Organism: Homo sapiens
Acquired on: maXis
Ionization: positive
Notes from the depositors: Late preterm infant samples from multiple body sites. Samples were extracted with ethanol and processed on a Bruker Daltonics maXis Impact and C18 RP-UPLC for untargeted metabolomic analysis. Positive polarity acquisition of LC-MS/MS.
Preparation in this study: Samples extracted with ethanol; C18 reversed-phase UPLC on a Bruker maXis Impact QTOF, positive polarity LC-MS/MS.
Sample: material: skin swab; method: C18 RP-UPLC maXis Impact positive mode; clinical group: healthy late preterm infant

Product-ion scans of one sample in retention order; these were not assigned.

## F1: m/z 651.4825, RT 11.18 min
LARGE [> 25 %]:
649.1163 648.7763 648.4412 648.1089 563.3818 505.3379 447.2958 389.2529 337.1071 233.1774 175.1340 157.1247 137.1071 117.0915 108.0860 99.0808 87.0443
SMALL [≤ 25 %]:
621.4207 331.2131 195.1504 186.1264 166.1281

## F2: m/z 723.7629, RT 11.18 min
LARGE [> 25 %]:
668.4643 668.1218 667.7895 667.4551
SMALL [≤ 25 %]:
669.1239 668.7966 667.9538

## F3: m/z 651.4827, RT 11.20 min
LARGE [> 25 %]:
649.1222 648.7791 648.4455 648.1115 621.4182 563.3809 505.3403 447.2962 389.2538 337.1074 233.1753 175.1349 166.1278 157.1238 137.1066 117.0911 115.0758 108.0856 87.0443
SMALL [≤ 25 %]:
429.2840 371.2449 157.1063

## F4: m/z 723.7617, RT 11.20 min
LARGE [> 25 %]:
668.4607 668.1256 667.7923 667.4542
SMALL [≤ 25 %]:
669.1290 668.7946 668.3582 667.7052

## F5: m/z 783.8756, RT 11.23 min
LARGE [> 25 %]:
783.8760
SMALL [≤ 25 %]:
758.0159 737.5074 679.4615 621.4250 583.3940 554.8650 554.3793 525.3551 505.3310 496.3342 467.7979 467.3145 447.2974 438.2912 409.7703 409.2710 380.2462 273.1878 233.1770 186.1273 117.0903

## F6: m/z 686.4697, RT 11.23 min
LARGE [> 25 %]:
686.4684
SMALL [≤ 25 %]:
668.1269 667.7889 467.8167 467.3192 466.3049 447.2948 438.2890 408.2632 387.2332 379.2319 337.1090 290.1592 203.0947 117.0927

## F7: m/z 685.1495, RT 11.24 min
LARGE [> 25 %]:
679.4862 621.4131 583.3893 525.8655 525.3486 513.2946 505.3466 438.2806 409.2664 389.2552 371.2531 337.1137 261.1325 232.1161 175.1307 174.0722 117.0932 115.0771

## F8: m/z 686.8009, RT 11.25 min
LARGE [> 25 %]:
686.8033
SMALL [≤ 25 %]:
679.4696 621.4266 563.3749 554.3676 505.3409 503.3242 496.8260 467.8128 467.3115 466.3033 447.3268 438.2856 437.2830 410.2751 409.2684 387.2379 380.2491 365.1237 175.1324 157.1087 115.0759

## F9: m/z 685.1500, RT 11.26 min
LARGE [> 25 %]:
680.4669 679.4519 677.4631 668.1357 667.7906 621.4197 563.3829 525.8636 496.3309 467.3138 466.3062 447.3022 438.2953 409.7741 409.2662 389.2499 380.7458 380.2535 322.2064 232.1141 157.1238 117.0900

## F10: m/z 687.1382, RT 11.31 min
LARGE [> 25 %]:
687.1386
SMALL [≤ 25 %]:
679.4667 621.4202 563.3744 525.3575 505.3372 496.8382 496.3335 467.8193 467.3144 466.3071 447.3005 438.2911 409.7733 409.2701 389.2563 380.2496 351.2278 313.2054 186.1279 175.1354 117.0919

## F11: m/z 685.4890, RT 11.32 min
LARGE [> 25 %]:
679.4620 621.4217 583.3951 563.3802 554.3790 525.3507 505.3410 496.3360 467.8149 467.3168 447.2900 445.2751 438.2950 437.2823 409.7698 409.2674 389.2523 380.2512 186.1270 175.1361 117.0908 115.0762

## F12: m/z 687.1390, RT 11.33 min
LARGE [> 25 %]:
687.1393
SMALL [≤ 25 %]:
679.4687 621.4230 563.3822 554.3782 525.3560 505.3391 496.8367 496.3330 467.8139 467.3147 447.2975 438.2925 409.7695 409.2651 389.2541 380.2476 371.2464 351.2218 186.1264 175.1353 117.0911

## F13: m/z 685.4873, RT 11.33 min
LARGE [> 25 %]:
680.4653 679.4646 622.4283 621.4227 564.3835 563.3813 554.3718 525.3553 505.3361 503.3210 496.3361 467.8172 467.3104 447.2946 438.7904 438.2923 409.2660 389.2499 380.2496 371.2443 175.1343 117.0924

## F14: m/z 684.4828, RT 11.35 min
LARGE [> 25 %]:
679.4634 622.4211 621.4225 563.3810 525.3534 505.3382 496.3332 467.8126 467.3137 448.2973 447.2965 438.7939 438.2883 409.7685 409.2684 389.2552 380.2491 371.2378 313.1995 186.1251 175.1334 117.0921

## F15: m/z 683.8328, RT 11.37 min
LARGE [> 25 %]:
679.4630 621.4201 563.3810 554.3758 525.3522 505.3369 496.8347 496.3339 467.8140 467.3096 447.2951 438.7938 438.2893 409.2690 389.2544 380.7519 380.2487 371.2458 351.2304 313.2025 186.1257 117.0906

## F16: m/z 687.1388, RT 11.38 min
LARGE [> 25 %]:
687.1390
SMALL [≤ 25 %]:
680.4648 679.4614 621.4218 563.3793 525.8538 525.3567 505.3371 496.3321 467.8159 467.3114 447.2964 438.7907 438.2926 409.7729 409.2692 389.2551 380.7512 380.2480 351.2293 175.1339 117.0915

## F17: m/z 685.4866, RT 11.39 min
LARGE [> 25 %]:
679.4634 621.4207 563.3774 554.3733 525.8569 525.3547 505.3379 496.8318 496.3318 467.8127 467.3102 447.2943 438.7936 438.2907 409.7719 409.2706 389.2535 380.2486 351.2265 313.2000 186.1252 117.0911

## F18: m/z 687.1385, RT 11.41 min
LARGE [> 25 %]:
687.1387
SMALL [≤ 25 %]:
680.4672 679.4626 621.4210 563.3802 554.3757 525.3532 505.3398 496.8371 496.3326 467.8112 467.3116 447.2948 438.7919 438.2906 409.7760 409.2662 389.2538 380.7502 380.2479 351.2276 117.0917

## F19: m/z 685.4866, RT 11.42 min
LARGE [> 25 %]:
679.4632 621.4235 563.3791 554.3761 525.3512 505.3356 496.8332 496.3342 467.8144 467.3126 447.2983 438.7935 438.2920 409.7723 409.2708 389.2531 380.2475 371.2408 331.2150 233.1765 186.1265 117.0914

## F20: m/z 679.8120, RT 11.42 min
LARGE [> 25 %]:
677.1158 621.4213 563.3792 554.3762 525.3554 505.3383 496.8373 496.3344 467.8114 467.3107 447.2974 438.7931 438.2905 409.7689 409.2693 389.2543 380.2495 365.1405 351.2288 313.2013 186.1251 117.0903

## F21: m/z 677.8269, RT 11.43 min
LARGE [> 25 %]:
621.4161 563.3799 554.3802 525.3525 505.3368 496.8317 496.3350 467.8146 467.3097 447.2962 438.7944 438.2922 409.7714 409.2697 389.2544 380.2490 365.1384 351.2286 313.2018 117.0897
SMALL [≤ 25 %]:
233.1784 157.1199

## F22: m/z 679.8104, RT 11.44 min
LARGE [> 25 %]:
621.4209 563.3805 554.3734 525.3526 505.3352 496.8319 496.3321 467.8134 467.3110 447.2955 438.7946 438.2919 409.7732 409.2697 389.2543 380.2497 365.1383 351.2266 313.2016 233.1754 175.1336 117.0912

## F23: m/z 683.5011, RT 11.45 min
LARGE [> 25 %]:
679.4631 621.4230 563.3820 554.3730 525.8564 525.3545 505.3382 496.8331 496.3333 467.8147 467.3108 447.2943 438.7936 438.2911 409.7709 409.2691 389.2539 380.2490 351.2280 186.1246 175.1346 117.0914

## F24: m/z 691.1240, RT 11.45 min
LARGE [> 25 %]:
688.1425 687.8085 687.4737
SMALL [≤ 25 %]:
688.8108 688.4757 687.6635 687.1401 686.8051 679.4611 621.4210 203.0962 174.0746

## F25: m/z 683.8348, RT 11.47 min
LARGE [> 25 %]:
680.4656 679.4644 621.4237 563.3810 554.3745 525.3532 505.3380 496.8344 496.3326 467.8134 467.3114 448.2978 447.2969 438.7921 438.2908 409.7720 409.2710 389.2538 380.7506 380.2500 371.2433 117.0910

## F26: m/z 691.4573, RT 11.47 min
LARGE [> 25 %]:
688.4781 688.1412 687.8073
SMALL [≤ 25 %]:
689.1591 688.8098 687.4699 687.1346 679.4631 655.3638 621.4152 597.3236 563.3765 505.3360 481.2364 447.2927 389.2583 365.1499 249.0639 247.0534 209.0333 175.0706 174.0723

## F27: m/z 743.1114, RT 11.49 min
LARGE [> 25 %]:
687.8109 687.4722 687.1396 686.8032
SMALL [≤ 25 %]:
688.4790 688.1422 687.0317 686.9218 686.4443 686.3994

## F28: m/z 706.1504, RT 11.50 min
LARGE [> 25 %]:
706.1509 687.1373 365.1387
SMALL [≤ 25 %]:
687.8012 687.4654 686.8016 679.4719 603.4091 563.3822 561.3676 525.3533 505.3378 496.3287 466.2903 438.7906 438.2882 409.7739 409.2597 380.2516 366.1417 232.1188 157.1041

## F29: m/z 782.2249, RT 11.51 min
LARGE [> 25 %]:
687.1405 679.4769 621.4219 584.4019 583.8998 554.3714 496.3293 467.8155 467.3134 438.7992 438.2924 409.7715 409.2697 331.2095 244.1666 232.1219 186.1278 117.0913

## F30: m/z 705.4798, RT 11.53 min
LARGE [> 25 %]:
705.4789 365.1396
SMALL [≤ 25 %]:
687.4771 687.1367 686.8021 679.4705 619.4122 563.3798 525.3471 505.3392 496.3350 495.3201 467.3045 447.2956 409.7702 389.2572 366.1417 175.1358 115.0738
